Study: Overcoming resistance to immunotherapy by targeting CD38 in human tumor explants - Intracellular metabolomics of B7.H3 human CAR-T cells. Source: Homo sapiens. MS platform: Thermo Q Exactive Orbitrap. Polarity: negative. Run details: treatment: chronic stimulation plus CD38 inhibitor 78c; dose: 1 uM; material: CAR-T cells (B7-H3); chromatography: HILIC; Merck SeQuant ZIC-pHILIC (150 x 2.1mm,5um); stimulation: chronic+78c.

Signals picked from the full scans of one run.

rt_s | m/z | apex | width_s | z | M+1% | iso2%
628 | 409.071 | 2.4e5 | 17 | - | - | -
628 | 191.031 | 2.4e5 | 23 | - | - | -
628 | 412.050 | 2.2e5 | 15 | - | - | -
629 | 487.020 | 1.3e6 | 19 | - | - | -
629 | 347.042 | 4.9e5 | 19 | - | - | -
629 | 216.019 | 3.9e5 | 17 | - | - | -
629 | 304.989 | 3.6e5 | 20 | - | - | -
629 | 151.051 | 3.5e5 | 20 | - | - | -
629 | 306.968 | 3.5e5 | 17 | - | - | -
629 | 263.017 | 2.2e5 | 20 | - | - | -
629 | 504.033 | 2.1e5 | 19 | - | - | -
629 | 439.012 | 2.0e5 | 21 | - | - | -
629 | 283.057 | 2.0e5 | 12 | - | - | -
629 | 327.046 | 1.8e5 | 10 | - | - | -
629 | 519.073 | 1.7e5 | 12 | - | - | -
629 | 211.072 | 1.6e5 | 13 | - | - | -
630 | 425.002 | 1.2e6 | 14 | 1 | 16 | 7
630 | 313.003 | 9.2e5 | 48 | 1 | 7 | -
630 | 505.030 | 7.4e5 | 16 | 1 | 24 | -
630 | 361.039 | 7.1e5 | 21 | - | - | -
630 | 281.027 | 6.0e5 | 20 | - | - | -
630 | 251.017 | 4.5e5 | 20 | - | - | -
630 | 116.983 | 3.6e5 | 30 | - | - | -
630 | 168.954 | 2.8e5 | 22 | - | - | -
630 | 637.049 | 2.8e5 | 16 | - | - | -
630 | 188.986 | 2.2e5 | 28 | - | - | -
630 | 523.040 | 1.8e5 | 14 | - | - | -
630 | 528.130 | 1.7e5 | 14 | - | - | -
630 | 442.053 | 1.7e5 | 13 | - | - | -
630 | 155.015 | 1.6e5 | 8 | - | - | -
631 | 83.014 | 1.1e6 | 21 | - | - | -
631 | 443.013 | 6.9e5 | 16 | 1 | 18 | -
631 | 144.006 | 3.7e5 | 52 | - | - | -
631 | 250.986 | 3.4e5 | 23 | - | - | -
631 | 619.038 | 3.0e5 | 16 | - | - | -
631 | 319.047 | 2.7e5 | 17 | - | - | -
631 | 520.990 | 2.5e5 | 14 | - | - | -
631 | 413.014 | 1.8e5 | 16 | - | - | -
631 | 418.043 | 1.8e5 | 16 | - | - | -
631 | 421.023 | 1.8e5 | 15 | - | - | -
631 | 353.052 | 1.7e5 | 13 | - | - | -
632 | 424.041 | 1.0e6 | 13 | - | - | -
632 | 363.037 | 6.9e5 | 21 | 1 | 14 | -
632 | 365.053 | 6.0e5 | 19 | - | - | -
632 | 381.048 | 5.0e5 | 21 | 1 | 14 | -
632 | 502.979 | 4.6e5 | 15 | - | - | -
632 | 147.023 | 3.7e5 | 17 | - | - | -
632 | 129.015 | 2.9e5 | 15 | - | - | -
632 | 655.059 | 2.5e5 | 15 | - | - | -
632 | 335.042 | 2.4e5 | 31 | - | - | -
632 | 436.053 | 2.1e5 | 15 | - | - | -
632 | 527.012 | 1.7e5 | 17 | - | - | -
634 | 406.031 | 1.4e6 | 13 | - | - | -
634 | 405.028 | 1.3e6 | 21 | - | - | -
634 | 71.014 | 1.1e6 | 23 | - | - | -
634 | 441.049 | 9.9e5 | 17 | - | - | -
634 | 379.032 | 7.9e5 | 19 | 1 | 23 | -
634 | 213.001 | 5.5e5 | 23 | - | - | -
634 | 191.026 | 4.0e5 | 21 | - | - | -
634 | 486.023 | 3.7e5 | 20 | - | - | -
634 | 147.034 | 3.0e5 | 21 | - | - | -
634 | 488.022 | 2.9e5 | 9 | - | - | -
634 | 208.046 | 2.5e5 | 16 | - | - | -
634 | 427.011 | 2.2e5 | 13 | - | - | -
634 | 228.996 | 1.9e5 | 14 | - | - | -
634 | 154.998 | 1.9e5 | 33 | - | - | -
634 | 164.980 | 1.9e5 | 20 | - | - | -
635 | 73.029 | 1.1e6 | 19 | - | - | -
635 | 343.028 | 9.6e5 | 22 | 1 | 19 | -
635 | 239.016 | 9.3e5 | 12 | - | - | -
635 | 96.977 | 7.9e5 | 108 | - | - | -
635 | 397.042 | 5.4e5 | 16 | - | - | -
635 | 251.003 | 3.3e5 | 22 | - | - | -
635 | 246.033 | 2.3e5 | 14 | - | - | -
635 | 191.008 | 2.3e5 | 32 | - | - | -
635 | 423.022 | 2.3e5 | 10 | - | - | -
635 | 312.007 | 2.1e5 | 49 | - | - | -
635 | 190.982 | 1.9e5 | 26 | - | - | -
635 | 293.012 | 1.8e5 | 15 | - | - | -
635 | 124.019 | 1.6e5 | 14 | - | - | -
636 | 399.041 | 3.0e5 | 16 | - | - | -
636 | 147.024 | 3.0e5 | 23 | - | - | -
636 | 417.050 | 2.3e5 | 16 | - | - | -
636 | 378.036 | 2.2e5 | 15 | - | - | -
636 | 289.000 | 1.7e5 | 17 | - | - | -
637 | 204.999 | 2.5e5 | 42 | - | - | -
637 | 251.040 | 2.2e5 | 27 | - | - | -
637 | 229.082 | 1.7e5 | 17 | - | - | -
638 | 140.011 | 9.3e5 | 9 | - | - | -
638 | 242.030 | 6.5e5 | 16 | - | - | -
638 | 293.996 | 5.5e5 | 27 | - | - | -
639 | 372.970 | 1.4e6 | 76 | 1 | 16 | -
639 | 265.056 | 5.3e5 | 12 | 1 | 15 | -
639 | 223.024 | 4.1e5 | 13 | 1 | 18 | -
639 | 269.012 | 2.4e5 | 15 | - | - | -
639 | 241.035 | 2.0e5 | 27 | - | - | -
639 | 307.078 | 1.9e5 | 9 | - | - | -
639 | 467.961 | 1.7e5 | 43 | - | - | -
641 | 192.972 | 2.8e5 | 21 | - | - | -
642 | 96.977 | 7.1e5 | 26 | - | - | -
